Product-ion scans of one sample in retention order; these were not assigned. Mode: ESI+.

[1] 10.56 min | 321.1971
259.2090 132
275.1671 336
276.1351 201
291.0891 149
292.1440 237
293.1530 538
294.1411 282
302.1960 166
303.1790 999
304.1351 561

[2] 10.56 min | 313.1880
124.1081 944
166.2091 442
180.1231 141
184.2101 408
220.1821 389
252.2291 522
267.1591 145
269.2251 999
281.1611 441
295.1350 222

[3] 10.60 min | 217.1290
70.0451 284
120.0791 243
172.1281 999
173.0211 93
189.1331 175

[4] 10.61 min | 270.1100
125.0451 41
132.1361 253
153.0141 41
159.0621 75
225.1570 595
226.1601 73
252.0531 404
253.0721 999
254.0680 150

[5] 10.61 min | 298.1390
130.1041 731
187.1001 65
215.0121 48
225.1010 58
237.0881 51
252.1811 202
253.1070 55
270.1290 482
280.1331 999
281.1411 86

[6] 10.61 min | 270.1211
125.1100 46
132.0090 181
142.0200 34
158.9980 54
225.0970 540
225.9541 70
252.1021 268
253.1201 999
254.0071 223
265.9380 36

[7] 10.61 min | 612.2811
399.2690 120
497.0441 129
499.0261 116
549.3201 128
564.2220 145
577.3670 187
593.3401 760
594.2590 999
595.1921 626
603.3400 129

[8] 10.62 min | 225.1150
130.1010 217
158.0991 538
169.0971 282
180.1060 710
181.0561 405
182.0670 331
197.1371 999
198.1481 356
207.1851 396
208.0961 501

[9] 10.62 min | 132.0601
86.1850 636
102.9950 428
105.1220 999
118.1420 727

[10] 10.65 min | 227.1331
68.0470 109
69.9990 67
86.0451 246
114.0991 66
132.1071 999
133.0410 37
181.1471 643
182.1211 57
199.0021 51
209.0561 40

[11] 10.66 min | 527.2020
270.1341 131
380.1591 215
408.1701 202
430.2140 196
482.1880 197
491.2050 149
499.1571 999
500.1331 288
509.1650 865
510.1530 408

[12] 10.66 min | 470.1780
373.1331 123
374.2660 39
385.2220 54
399.1551 109
413.2060 75
425.1230 60
442.1651 999
443.1990 243
452.1581 332
453.1750 72

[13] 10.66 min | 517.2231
287.0791 297
288.0481 92
442.0361 149
443.2180 113
444.2400 72
472.1300 86
474.2801 119
499.2360 205
500.2090 999
501.1581 246

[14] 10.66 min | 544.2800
318.1820 197
397.2361 77
403.1641 102
431.1981 999
432.2261 207
499.1851 160
500.1071 54
516.2841 824
517.2370 281
526.2211 92

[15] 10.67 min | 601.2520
486.1120 254
488.2661 223
564.2720 398
565.1880 280
572.2291 411
573.2401 517
574.2560 417
582.1711 999
583.1960 943
584.2010 570

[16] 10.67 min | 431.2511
227.1321 43
318.1620 999
319.1490 126
336.1320 33
403.1971 466
404.1821 45

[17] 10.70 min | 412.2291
271.1510 33
299.1771 227
367.2391 79
384.2740 999
385.3121 47
394.1950 112

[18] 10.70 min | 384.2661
211.2241 37
239.1721 226
271.1311 195
299.1391 280
310.2281 359
311.1651 65
339.1681 105
366.2780 99
367.2201 999
368.1490 158

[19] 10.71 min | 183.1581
70.0011 46
86.0621 30
127.1311 173
138.1591 953
155.1341 999
156.1231 80

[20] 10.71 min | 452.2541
268.2361 55
310.1901 73
339.2780 59
381.2501 106
407.2030 53
408.4271 38
423.2971 37
424.2650 999
425.2321 229
434.2260 118

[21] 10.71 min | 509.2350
379.1500 251
395.1431 227
440.2261 348
464.1210 318
465.2461 267
480.3421 352
481.2520 704
490.1670 713
491.2320 914
492.2000 999

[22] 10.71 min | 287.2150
100.0810 51
128.1061 999
129.1231 85
174.0660 160
223.2211 52
241.1911 624
242.1301 64
269.1831 542
270.1561 74

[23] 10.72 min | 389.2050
258.0311 320
286.1721 662
314.2291 743
323.1811 294
343.1591 458
344.1660 235
360.2471 276
361.2630 345
371.1190 999
372.0781 583

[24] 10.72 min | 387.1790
257.1681 130
313.0271 140
331.1660 173
341.1351 339
342.0900 292
359.0901 601
360.1510 999
369.1281 606
370.1240 616
372.8170 296

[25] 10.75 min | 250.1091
98.1350 44
139.0551 246
167.0581 278
193.1581 390
221.1751 999
222.1281 126

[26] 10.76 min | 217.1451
70.0251 260
120.0561 176
172.1450 999
173.0701 104
189.1471 213
190.0891 48

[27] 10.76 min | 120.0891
91.1651 277
93.0011 999
103.1920 171

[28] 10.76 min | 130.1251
84.0180 999
103.0130 821

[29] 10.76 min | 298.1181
130.0761 628
225.1191 118
236.9761 79
252.1061 245
253.1171 172
256.1051 109
269.1601 131
270.1001 514
270.9760 80
280.1010 999

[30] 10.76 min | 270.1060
132.0940 231
153.1130 51
158.0720 70
159.0860 63
225.1211 616
226.0960 76
241.0791 77
252.1271 461
253.0901 999
254.1081 152

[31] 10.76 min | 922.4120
469.2171 110
653.2620 123
707.3810 131
723.3201 98
752.3860 128
809.3271 146
894.4180 480
895.4150 145
904.3610 999
905.4351 380

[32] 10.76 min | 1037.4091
469.1891 113
483.3111 84
569.2510 376
570.3450 95
724.3290 322
725.2631 86
734.3580 180
752.3311 999
753.3141 334
922.4161 98

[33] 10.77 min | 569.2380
171.0661 61
173.0761 47
286.1691 999
287.0980 113
397.1291 42
399.2141 55
454.2041 157

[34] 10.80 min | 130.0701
84.1621 979
117.1300 999

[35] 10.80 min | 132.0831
105.1470 134
115.0740 110
117.1081 999

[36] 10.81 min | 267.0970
170.1161 42
195.0890 37
207.1401 99
211.1171 207
221.0931 168
223.0601 999
238.1611 59
239.0591 208
249.1041 649
249.9801 41

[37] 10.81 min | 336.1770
120.1181 68
143.1391 441
166.0451 133
171.1221 999
172.0820 44
189.0601 106
223.0381 253
318.1031 130

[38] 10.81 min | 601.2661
436.1681 320
486.9321 144
488.1360 279
564.2480 322
572.2421 292
573.2790 999
574.2081 268
582.3651 457
583.2130 966
584.1860 543

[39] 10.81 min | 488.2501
318.0561 117
341.2291 155
347.1610 69
375.2331 276
386.2531 100
443.2161 130
459.1931 70
460.2450 999
461.2120 161
470.2220 266

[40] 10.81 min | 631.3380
243.1141 224
287.1070 291
305.1120 366
349.1761 426
393.2331 335
437.2330 417
543.2900 797
587.2861 999
612.1700 226
613.2661 305

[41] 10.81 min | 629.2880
514.1380 297
526.2040 303
554.1610 258
592.2791 225
593.2241 338
594.1920 227
601.2250 569
610.1671 786
611.3071 999
612.1880 498

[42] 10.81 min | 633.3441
331.1840 296
350.2431 334
394.2111 548
437.1371 215
438.3021 273
482.3711 260
544.2300 608
588.3260 999
604.3141 260
614.2120 473

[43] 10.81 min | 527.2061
371.1561 89
380.1441 221
408.2050 276
430.2031 172
456.2340 110
482.2071 114
499.1910 999
500.2090 346
509.2161 679
510.2380 303

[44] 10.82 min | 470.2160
373.0800 166
385.2131 106
413.1821 106
425.2081 31
442.2081 999
443.2310 233
452.1880 307
453.2881 102

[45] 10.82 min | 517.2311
287.1221 376
391.1880 142
398.0941 128
429.2411 74
442.2111 150
443.0710 199
472.1451 175
499.2231 314
500.2020 999
501.2201 308

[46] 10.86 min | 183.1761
70.0230 45
127.1031 167
138.1781 999
139.1060 78
155.1891 933
156.1520 80

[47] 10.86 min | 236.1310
121.0881 48
134.1131 111
148.0571 43
160.0800 39
172.1491 75
180.0511 55
190.1281 999
191.1241 108
194.1691 132
208.1311 158

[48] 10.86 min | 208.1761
106.0831 90
122.1051 83
134.0431 70
148.1611 400
152.0491 999
160.0950 222
162.2041 166
166.0401 323
178.1631 97
190.1181 466

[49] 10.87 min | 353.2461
138.0871 52
183.1980 271
211.1281 793
212.0731 43
251.1901 88
256.2031 78
268.1571 999
269.1211 108
325.1460 39
335.2711 57

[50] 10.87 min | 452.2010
305.0921 328
339.2391 329
383.2561 508
407.0840 221
423.1250 233
424.1560 991
425.0970 663
433.1601 757
434.1581 999
435.1271 401

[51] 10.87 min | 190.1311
105.1291 77
106.1021 51
120.0941 61
122.1161 60
134.0731 999
146.0631 47
148.0751 307
160.0991 68
162.1230 257
172.1481 173

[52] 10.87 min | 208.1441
94.0860 99
133.9321 111
148.1210 290
152.0751 999
152.9771 170
162.0810 448
178.1870 96
180.1561 144
190.0240 315
191.0131 138

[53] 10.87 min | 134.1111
79.9930 35
106.0560 999
107.0380 88
124.0251 31

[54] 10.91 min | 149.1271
81.0241 207
93.0511 752
94.9740 33
107.1231 999
121.1441 958

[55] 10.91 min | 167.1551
71.0351 136
93.0731 72
95.0681 149
107.0511 139
121.1471 133
123.1301 136
149.1400 999

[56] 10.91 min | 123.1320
56.9851 84
67.0081 128
81.0821 999
95.0711 270

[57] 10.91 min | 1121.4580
653.3220 159
752.4041 69
763.3260 106
852.3301 92
922.4531 132
975.4730 72
1085.4701 78
1093.4160 553
1103.4990 999
1104.4430 135

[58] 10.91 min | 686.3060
570.8441 130
589.2810 382
617.2200 94
620.0131 81
643.1191 85
658.3120 149
659.2870 106
667.2950 151
668.2150 999
669.2150 374

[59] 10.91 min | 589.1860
278.1320 112
306.1100 275
391.2171 87
419.1550 871
420.1400 138
531.4641 105
532.2451 999
533.1440 153
561.1910 178
571.1480 125

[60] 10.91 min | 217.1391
70.0491 322
120.0781 191
172.0691 999
173.0600 119
188.1191 106
189.1791 254
190.1501 46
199.0581 72

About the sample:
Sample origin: Trichophyton erinacei
Mass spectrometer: Orbitrap Fusion
Material: culture broth extract
Strain: IMI 101051
Medium: Sabouraud dextrose broth
Extract: HP-20 resin, acetone eluate
Study: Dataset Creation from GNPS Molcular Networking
